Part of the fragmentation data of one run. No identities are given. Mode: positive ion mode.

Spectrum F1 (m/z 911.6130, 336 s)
516.294 [2.8%]
517.309 [2.1%]
643.435 [0.9%]
643.471 [2.5%]
730.531 [0.8%]
753.525 [1.7%]
767.467 [7.2%]
826.535 [32.5%]
827.537 [1.1%]
827.573 [0.9%]
829.553 [2.0%]
853.559 [0.9%]
867.527 [15.6%]
911.616 [100.0%]

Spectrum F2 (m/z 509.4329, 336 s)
59.062 [27.0%]
118.087 [2.4%]
119.028 [11.6%]
165.094 [7.0%]
177.093 [5.1%]
181.084 [3.0%]
301.156 [2.9%]
373.305 [8.5%]
391.335 [4.9%]
409.316 [4.5%]
409.339 [5.5%]
451.377 [28.2%]
491.474 [3.7%]
509.433 [100.0%]

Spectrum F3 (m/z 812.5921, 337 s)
184.073 [9.8%]
339.281 [2.0%]
601.515 [13.6%]
619.532 [3.6%]
752.532 [2.7%]
753.496 [1.7%]
754.540 [86.3%]
804.544 [6.7%]
812.585 [100.0%]

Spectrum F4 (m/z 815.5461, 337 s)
184.073 [6.6%]
219.174 [8.2%]
626.530 [4.8%]
632.479 [2.9%]
643.474 [2.8%]
755.492 [2.4%]
756.465 [3.1%]
757.558 [10.7%]
767.457 [6.1%]
798.519 [2.8%]
802.530 [2.9%]
803.526 [3.5%]
804.554 [43.8%]
815.553 [100.0%]

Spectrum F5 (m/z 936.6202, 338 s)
184.074 [8.4%]
693.473 [2.4%]
804.542 [5.6%]
805.563 [13.8%]
832.462 [2.0%]
849.592 [2.5%]
876.514 [2.1%]
876.550 [4.8%]
878.568 [100.0%]
914.547 [2.2%]
936.628 [37.8%]

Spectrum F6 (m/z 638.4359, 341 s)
88.113 [9.1%]
279.115 [4.1%]
335.175 [4.3%]
453.120 [6.8%]
509.186 [20.7%]
565.244 [16.4%]
621.310 [100.0%]
638.433 [45.9%]

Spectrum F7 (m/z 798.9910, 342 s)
149.025 [16.8%]
184.072 [100.0%]
185.081 [10.5%]
391.276 [35.9%]
391.293 [21.1%]
392.288 [26.5%]
756.539 [14.9%]
778.517 [6.5%]
779.551 [18.0%]
780.531 [32.7%]
780.563 [35.2%]
781.530 [11.5%]
794.515 [6.5%]
795.487 [10.9%]

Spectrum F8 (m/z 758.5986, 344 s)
125.000 [3.5%]
184.073 [100.0%]
185.076 [47.2%]
186.077 [21.5%]
756.136 [10.4%]

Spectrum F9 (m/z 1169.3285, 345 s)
184.073 [6.2%]
719.447 [5.6%]
743.454 [4.5%]
756.551 [96.9%]
757.553 [34.3%]
778.537 [100.0%]
779.536 [60.3%]
780.552 [91.4%]
781.557 [27.4%]
801.552 [9.5%]
802.536 [46.1%]
803.535 [28.1%]
804.558 [22.4%]
826.536 [16.8%]

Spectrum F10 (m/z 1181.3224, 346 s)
756.552 [44.2%]
757.562 [19.0%]
778.534 [41.0%]
779.540 [24.1%]
780.549 [25.7%]
781.556 [10.7%]
802.535 [18.2%]
803.544 [6.6%]
804.551 [44.3%]
805.554 [16.4%]
826.531 [18.7%]
827.539 [13.9%]
828.547 [9.0%]
1181.311 [100.0%]

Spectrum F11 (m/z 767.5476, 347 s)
184.073 [14.3%]
595.470 [8.0%]
626.521 [3.9%]
714.545 [2.1%]
719.462 [13.4%]
756.552 [100.0%]
757.566 [4.3%]
767.542 [58.3%]

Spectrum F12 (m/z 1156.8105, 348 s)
703.575 [33.4%]
704.579 [18.1%]
725.545 [21.1%]
725.582 [5.6%]
726.555 [27.2%]
727.567 [6.7%]
756.553 [29.8%]
778.537 [51.1%]
779.536 [26.2%]
780.536 [5.5%]
802.536 [12.4%]
830.570 [5.2%]
852.551 [8.4%]
1156.812 [100.0%]

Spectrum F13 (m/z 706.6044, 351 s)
124.999 [2.3%]
184.073 [100.0%]
185.076 [40.8%]
186.078 [33.2%]
187.080 [4.7%]
688.571 [5.4%]
704.335 [2.3%]

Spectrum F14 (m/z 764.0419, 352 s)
184.074 [70.3%]
185.077 [7.0%]
542.490 [11.7%]
619.481 [6.7%]
666.477 [18.7%]
666.504 [8.0%]
703.572 [96.2%]
704.582 [77.8%]
705.579 [73.1%]
725.552 [100.0%]
726.555 [9.2%]
734.044 [15.1%]
743.454 [9.5%]
764.049 [56.7%]

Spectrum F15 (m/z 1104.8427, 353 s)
184.071 [11.8%]
666.483 [12.2%]
667.484 [9.6%]
703.574 [89.4%]
704.575 [37.7%]
725.552 [82.6%]
726.569 [29.6%]
778.516 [9.1%]
779.549 [15.1%]
780.579 [9.8%]
782.593 [9.5%]
802.531 [12.8%]
806.563 [11.5%]
1104.834 [100.0%]

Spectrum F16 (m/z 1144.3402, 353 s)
184.073 [15.9%]
703.577 [73.3%]
704.581 [41.2%]
725.557 [81.2%]
726.561 [37.8%]
778.515 [6.8%]
779.535 [7.2%]
780.540 [11.7%]
782.559 [11.9%]
783.579 [6.8%]
804.557 [10.0%]
806.564 [20.4%]
828.557 [9.0%]
1144.329 [100.0%]

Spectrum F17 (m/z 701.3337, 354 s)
184.073 [100.0%]
184.094 [28.0%]
550.406 [14.5%]
562.330 [9.8%]
684.454 [48.6%]

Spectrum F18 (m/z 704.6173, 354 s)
125.000 [4.6%]
184.073 [100.0%]
185.076 [39.2%]
686.568 [12.1%]
702.328 [6.8%]

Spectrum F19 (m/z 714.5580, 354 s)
184.072 [18.1%]
573.485 [100.0%]
666.478 [4.9%]
703.575 [14.8%]

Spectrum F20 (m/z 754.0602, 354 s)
184.072 [42.4%]
542.487 [5.6%]
599.497 [2.8%]
621.483 [17.1%]
666.479 [26.4%]
703.576 [79.7%]
704.566 [3.5%]
707.531 [4.5%]
708.559 [3.4%]
725.551 [100.0%]
726.565 [6.9%]
744.551 [10.4%]
745.477 [8.6%]
745.505 [4.3%]

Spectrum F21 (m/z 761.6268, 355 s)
184.071 [23.0%]
703.572 [100.0%]

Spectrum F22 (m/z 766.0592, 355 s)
184.074 [24.1%]
583.476 [35.4%]
666.484 [27.5%]
667.476 [10.1%]
703.573 [71.5%]
707.436 [8.8%]
707.467 [21.6%]
707.528 [20.5%]
725.559 [100.0%]
726.556 [38.9%]
727.571 [20.1%]
746.476 [8.7%]
757.540 [9.7%]
766.058 [35.5%]

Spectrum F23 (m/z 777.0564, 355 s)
184.072 [25.1%]
542.479 [12.3%]
645.487 [23.7%]
666.467 [9.1%]
666.496 [21.4%]
725.558 [100.0%]
726.558 [5.2%]
756.548 [25.5%]
756.595 [6.9%]
768.511 [10.8%]
769.470 [16.2%]
769.511 [10.0%]
770.552 [7.2%]
777.047 [26.8%]

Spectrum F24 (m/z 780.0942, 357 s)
184.073 [100.0%]
595.469 [3.4%]
596.474 [10.1%]
597.476 [3.4%]
720.459 [9.0%]
721.462 [5.9%]
756.543 [3.2%]
756.566 [4.1%]
778.522 [4.5%]

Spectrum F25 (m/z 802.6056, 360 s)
184.073 [21.4%]
219.173 [64.0%]
220.177 [29.2%]
597.488 [2.9%]
619.471 [28.4%]
743.461 [32.9%]
744.549 [100.0%]
785.530 [16.9%]

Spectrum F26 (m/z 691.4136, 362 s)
184.072 [2.5%]
301.141 [28.8%]
413.266 [100.0%]
691.416 [32.7%]

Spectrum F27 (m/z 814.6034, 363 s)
184.073 [57.5%]
339.290 [12.7%]
603.538 [50.3%]
623.510 [3.5%]
630.519 [4.4%]
631.498 [3.6%]
631.530 [4.6%]
673.497 [5.0%]
673.531 [6.9%]
754.538 [20.2%]
755.514 [3.8%]
756.552 [100.0%]
806.550 [3.3%]
806.582 [4.7%]

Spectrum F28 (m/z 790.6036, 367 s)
184.073 [29.1%]
369.352 [19.3%]
404.387 [8.7%]
649.518 [9.0%]
732.554 [100.0%]
758.554 [2.0%]

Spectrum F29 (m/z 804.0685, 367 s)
125.003 [2.1%]
184.073 [59.0%]
185.075 [4.4%]
219.171 [3.3%]
621.463 [6.0%]
621.488 [7.3%]
623.526 [2.0%]
745.459 [9.5%]
745.486 [3.1%]
745.517 [5.6%]
782.566 [66.4%]
783.569 [100.0%]
784.563 [13.2%]
784.592 [22.5%]

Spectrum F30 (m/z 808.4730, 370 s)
86.098 [2.6%]
125.000 [6.5%]
184.073 [100.0%]
185.076 [47.1%]
186.077 [22.2%]
805.995 [14.7%]

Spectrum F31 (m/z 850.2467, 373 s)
223.066 [4.1%]
267.003 [4.5%]
281.049 [8.6%]
341.022 [7.0%]
355.069 [34.5%]
371.101 [27.6%]
429.087 [13.3%]
445.122 [19.8%]
503.116 [5.9%]
519.129 [4.4%]
577.131 [5.5%]
758.567 [8.6%]
815.217 [15.7%]
850.249 [100.0%]

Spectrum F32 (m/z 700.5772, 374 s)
252.266 [3.5%]
264.267 [35.4%]
282.279 [5.2%]
490.499 [2.1%]
502.500 [11.1%]
504.510 [2.5%]
520.509 [43.8%]
538.515 [5.2%]
682.559 [100.0%]
700.569 [40.6%]

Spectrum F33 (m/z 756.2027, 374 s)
184.074 [100.0%]

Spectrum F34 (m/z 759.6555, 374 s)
86.097 [4.9%]
124.999 [11.5%]
166.063 [2.3%]
184.072 [100.0%]
184.856 [8.0%]
184.965 [3.9%]
185.074 [48.9%]
496.340 [3.5%]
497.342 [5.9%]
503.331 [2.7%]
576.506 [3.5%]
757.152 [23.6%]

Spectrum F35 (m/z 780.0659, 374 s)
184.072 [42.9%]
185.077 [6.3%]
597.484 [7.1%]
721.475 [12.8%]
758.568 [59.8%]
759.571 [100.0%]
760.572 [48.7%]

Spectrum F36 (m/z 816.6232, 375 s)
184.073 [13.7%]
758.570 [100.0%]
782.562 [3.0%]
783.574 [4.1%]
816.612 [25.2%]

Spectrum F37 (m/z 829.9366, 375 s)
184.074 [100.0%]
647.483 [9.6%]
770.478 [34.8%]
804.610 [3.6%]
807.547 [3.6%]
808.575 [37.4%]

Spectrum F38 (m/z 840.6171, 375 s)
184.073 [10.2%]
782.568 [100.0%]
840.620 [23.9%]

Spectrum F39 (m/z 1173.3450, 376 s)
184.073 [15.2%]
758.571 [71.7%]
759.574 [27.8%]
780.548 [84.5%]
781.550 [27.2%]
782.567 [100.0%]
783.570 [35.8%]
784.592 [10.5%]
804.546 [73.2%]
805.555 [65.1%]
806.562 [23.7%]
808.599 [12.0%]
830.570 [39.4%]
1173.339 [73.7%]

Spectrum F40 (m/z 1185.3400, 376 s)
758.562 [67.1%]
780.549 [100.0%]
781.553 [9.7%]
782.574 [24.3%]
783.547 [11.3%]
804.542 [56.6%]
805.541 [12.1%]
830.557 [25.6%]
830.588 [19.2%]
832.566 [16.5%]
832.616 [17.7%]
854.540 [21.9%]
854.573 [17.3%]
1185.335 [44.1%]

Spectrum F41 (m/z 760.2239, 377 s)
86.098 [2.9%]
125.000 [6.8%]
184.073 [100.0%]
185.075 [37.7%]
186.077 [12.6%]
757.146 [2.6%]
758.151 [4.5%]

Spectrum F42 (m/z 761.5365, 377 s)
124.999 [3.5%]
184.073 [100.0%]
185.076 [50.9%]
186.077 [39.4%]
187.080 [5.6%]
759.144 [8.1%]

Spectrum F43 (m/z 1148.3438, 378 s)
184.074 [5.9%]
597.485 [2.3%]
721.479 [7.6%]
758.569 [76.8%]
759.553 [2.6%]
759.586 [3.3%]
780.554 [100.0%]
781.557 [8.0%]
1148.335 [24.1%]

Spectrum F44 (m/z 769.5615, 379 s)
184.074 [10.2%]
185.076 [1.1%]
194.057 [6.7%]
195.063 [1.5%]
575.499 [1.9%]
576.508 [6.9%]
597.484 [4.2%]
599.501 [2.6%]
600.500 [7.3%]
628.531 [1.5%]
721.475 [5.5%]
758.570 [41.8%]
759.573 [1.8%]
769.564 [100.0%]

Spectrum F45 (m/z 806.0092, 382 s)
184.073 [66.4%]
185.077 [4.5%]
601.518 [4.3%]
623.502 [16.7%]
747.491 [22.9%]
784.581 [76.5%]
785.588 [100.0%]
786.587 [38.3%]

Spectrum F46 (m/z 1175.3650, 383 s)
184.073 [13.2%]
746.565 [9.9%]
758.570 [36.9%]
759.578 [11.2%]
780.551 [16.3%]
781.559 [16.1%]
782.576 [8.6%]
784.584 [100.0%]
785.586 [53.8%]
786.592 [12.5%]
806.567 [31.6%]
807.567 [36.8%]
808.584 [35.7%]
1175.356 [40.6%]

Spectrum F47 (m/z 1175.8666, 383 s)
184.073 [10.4%]
758.569 [24.5%]
759.567 [11.9%]
780.544 [7.6%]
782.566 [15.1%]
783.576 [7.2%]
784.583 [100.0%]
785.586 [62.3%]
786.600 [14.2%]
806.563 [13.4%]
807.562 [13.5%]
808.582 [34.9%]
809.585 [13.2%]
1175.864 [21.8%]

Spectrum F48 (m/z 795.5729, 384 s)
184.072 [15.3%]
601.517 [2.1%]
623.501 [8.6%]
626.524 [3.7%]
747.491 [15.0%]
784.586 [100.0%]
785.593 [6.4%]
786.603 [2.1%]
795.574 [42.0%]

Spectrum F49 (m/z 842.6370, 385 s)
184.073 [10.4%]
784.585 [100.0%]
842.631 [35.3%]

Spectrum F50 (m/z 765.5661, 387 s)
579.535 [25.9%]
580.538 [100.0%]
624.509 [6.0%]
748.553 [2.2%]

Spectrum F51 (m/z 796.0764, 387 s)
184.073 [83.3%]
601.516 [2.8%]
623.501 [11.8%]
624.505 [7.8%]
747.498 [15.4%]
748.500 [11.4%]
784.584 [100.0%]
785.586 [89.6%]
796.075 [21.2%]

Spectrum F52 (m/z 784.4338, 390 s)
86.098 [3.8%]
125.000 [9.6%]
184.072 [100.0%]
184.856 [3.8%]
184.961 [6.0%]
185.168 [3.8%]
496.340 [6.9%]
528.343 [3.1%]
601.519 [3.3%]
782.084 [22.5%]

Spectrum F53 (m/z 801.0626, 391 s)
184.073 [70.0%]
185.076 [15.3%]
219.171 [23.0%]
742.548 [18.5%]
772.582 [70.2%]
773.586 [100.0%]
774.597 [40.8%]
784.539 [15.6%]
784.586 [16.8%]
785.569 [19.0%]
785.600 [29.7%]
794.567 [85.1%]
795.582 [39.5%]
801.072 [99.7%]

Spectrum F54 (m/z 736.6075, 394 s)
125.000 [3.0%]
184.073 [100.0%]
185.076 [43.2%]
186.077 [19.8%]
734.226 [7.1%]

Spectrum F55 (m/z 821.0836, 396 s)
184.072 [100.0%]
185.076 [20.5%]
186.074 [9.1%]
637.508 [8.9%]
734.562 [18.2%]
761.596 [7.7%]
762.579 [23.1%]
762.611 [16.8%]
784.582 [16.6%]
807.567 [9.5%]
809.590 [14.8%]
810.594 [11.3%]
811.594 [8.5%]
821.073 [46.5%]

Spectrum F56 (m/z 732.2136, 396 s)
125.000 [4.0%]
184.072 [100.0%]
185.076 [10.6%]
591.522 [3.5%]
591.548 [2.3%]

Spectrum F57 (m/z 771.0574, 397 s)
124.999 [2.9%]
184.073 [100.0%]
185.076 [27.2%]
186.078 [11.2%]
734.558 [3.5%]
735.551 [3.4%]
756.545 [5.4%]
757.552 [6.8%]
758.563 [5.4%]
760.585 [16.2%]
761.596 [8.4%]
762.587 [10.1%]
763.586 [5.7%]
771.056 [8.3%]

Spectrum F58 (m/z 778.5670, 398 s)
184.073 [11.0%]
579.532 [100.0%]
635.492 [3.0%]
637.520 [98.6%]
743.630 [5.9%]
760.602 [18.3%]
761.594 [9.4%]
762.594 [4.1%]
772.570 [4.3%]
772.606 [2.1%]
773.564 [3.3%]
774.596 [2.7%]

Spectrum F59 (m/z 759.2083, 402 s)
124.999 [3.0%]
184.073 [100.0%]
185.076 [12.8%]

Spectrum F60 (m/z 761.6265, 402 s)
86.097 [5.0%]
125.000 [11.7%]
166.062 [2.3%]
184.072 [100.0%]
184.857 [7.8%]
184.963 [5.4%]
185.074 [42.9%]
496.339 [4.1%]
497.342 [5.8%]
505.345 [2.4%]
578.522 [3.4%]
759.161 [24.3%]

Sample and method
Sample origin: Mus musculus
This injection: time: 24 weeks of age; treatment: high-fat diet plus streptozotocin, diet reversed to control; material: plasma; strain: C57BL/6
Title: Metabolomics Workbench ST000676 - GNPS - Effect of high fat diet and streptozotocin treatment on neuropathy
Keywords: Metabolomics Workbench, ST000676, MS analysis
